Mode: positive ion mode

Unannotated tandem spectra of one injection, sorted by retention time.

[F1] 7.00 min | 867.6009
863.5715 4
863.6514 1
864.5848 2
865.5740 1
865.6481 1
867.6018 100

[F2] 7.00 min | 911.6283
907.5947 7
908.5901 5
908.6779 1
909.5974 2
909.6631 1
911.6282 100

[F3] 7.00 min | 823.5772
89.0611 1
283.2575 1
819.5370 3
819.6285 1
820.5505 3
821.5234 1
821.5592 2
823.5748 100

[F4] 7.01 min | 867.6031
863.5716 4
863.6410 2
864.5695 5
864.6504 1
865.5718 2
867.6011 100

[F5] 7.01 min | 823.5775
89.0595 1
819.5447 3
819.6167 1
820.5452 2
820.6290 1
821.5529 1
823.5758 100

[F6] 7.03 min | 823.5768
819.5421 3
819.6252 1
820.5453 3
820.6218 1
821.5485 1
823.5753 100

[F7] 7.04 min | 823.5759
819.5424 3
819.6105 1
820.5452 3
821.5193 1
821.5566 1
823.5751 100

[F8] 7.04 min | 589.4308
133.0830 1
309.2789 3
310.2822 1
411.3624 15
412.3648 4
429.3748 1
587.4129 1
589.4289 100

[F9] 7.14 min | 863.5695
85.1022 1
89.0604 3
133.0842 1
177.1095 1
253.1485 1
309.2798 1
801.5948 1
859.6238 1
861.5828 1
863.5698 100

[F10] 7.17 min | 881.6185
133.0824 1
309.2768 5
310.2805 1
819.5479 1
877.5501 3
877.6619 2
878.5483 4
879.5468 2
879.6009 2
881.6155 100

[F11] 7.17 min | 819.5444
85.1002 1
89.0602 2
133.0827 1
177.1139 1
184.0714 1
215.1261 1
309.2779 1
537.2906 1
817.5120 2
819.5436 100

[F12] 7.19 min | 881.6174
133.0853 1
309.2776 2
310.2828 1
311.2835 1
819.5333 1
877.5677 2
877.6551 1
878.5537 3
879.5576 2
881.6165 100

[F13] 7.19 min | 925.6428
133.0839 2
177.1141 1
309.2761 1
921.5830 3
921.6884 2
922.5786 3
922.6846 2
923.5790 2
923.6063 2
925.6431 100

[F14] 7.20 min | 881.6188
89.0607 1
133.0848 2
309.2776 1
321.2408 1
877.5477 2
877.6579 1
878.5563 1
878.6785 1
879.5436 1
881.6159 100

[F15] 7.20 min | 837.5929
89.0579 1
184.0756 1
309.2786 2
833.5218 3
833.6354 1
834.5203 3
834.6444 1
835.5263 2
835.5812 1
837.5908 100

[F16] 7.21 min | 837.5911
309.2774 1
833.4161 1
833.4720 1
833.5257 1
833.6343 1
834.4924 1
834.5295 2
834.6006 1
835.5546 3
837.5908 100

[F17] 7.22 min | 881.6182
133.0860 1
283.2616 1
309.2735 1
877.5568 1
877.6668 1
878.5440 2
878.6656 1
879.5944 1
881.6159 100

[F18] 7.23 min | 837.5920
283.2650 1
309.2742 1
833.5170 1
833.5561 1
833.6401 1
834.5626 1
834.6374 1
835.5058 1
835.5555 1
837.5917 100

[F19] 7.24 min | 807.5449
133.0867 1
184.0747 1
283.2624 2
284.2658 1
551.3026 1
803.5828 1
804.5199 3
805.0152 2
805.5208 1
807.5453 100

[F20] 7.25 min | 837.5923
89.0597 1
283.2654 1
833.4666 1
833.5270 1
833.6445 1
834.4830 1
834.5729 1
834.6348 1
835.5417 1
837.5903 100

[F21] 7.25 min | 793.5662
89.0601 1
133.0869 1
283.2623 1
309.2758 1
789.4903 1
789.6193 1
789.9982 1
790.4940 1
791.5410 1
793.5645 100

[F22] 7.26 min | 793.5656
89.0596 1
184.0676 1
283.2596 1
309.2756 1
789.5046 1
789.6106 1
790.4965 1
791.4838 1
791.5287 1
793.5649 100

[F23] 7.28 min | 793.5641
89.0587 1
789.4372 1
789.4913 1
789.6016 1
789.9977 1
790.4823 1
790.6111 1
791.4868 2
791.5270 1
793.5651 100

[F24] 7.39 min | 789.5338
89.0590 1
117.0912 1
133.0873 1
199.1304 1
309.2785 2
310.2823 2
311.2870 1
507.2838 1
785.5807 1
789.5332 100

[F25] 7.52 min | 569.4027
569.4026 100
569.8804 1

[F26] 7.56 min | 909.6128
309.2810 1
312.2942 1
523.3641 1
905.5690 2
905.6277 1
905.6600 1
906.6064 2
907.5712 3
908.0757 1
909.6131 100

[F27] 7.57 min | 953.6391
311.2988 1
523.3564 1
670.3644 1
949.6240 1
949.6932 1
950.5976 1
950.7041 1
951.6185 1
951.6558 1
953.6392 100

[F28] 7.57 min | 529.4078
89.0605 1
133.0856 1
153.0974 1
177.1163 1
311.2985 1
525.3802 1
526.3801 28
527.0357 1
527.3831 9
529.4077 100

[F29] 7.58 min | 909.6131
309.2802 2
311.2892 1
625.3429 1
905.5541 1
905.6550 1
906.5710 1
906.6487 1
907.6055 2
908.0599 1
909.6130 100

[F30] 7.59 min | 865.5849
309.2854 1
311.2967 1
581.3143 1
861.5311 1
861.5660 1
862.5406 2
863.0313 1
863.5560 5
864.0506 4
865.5858 100
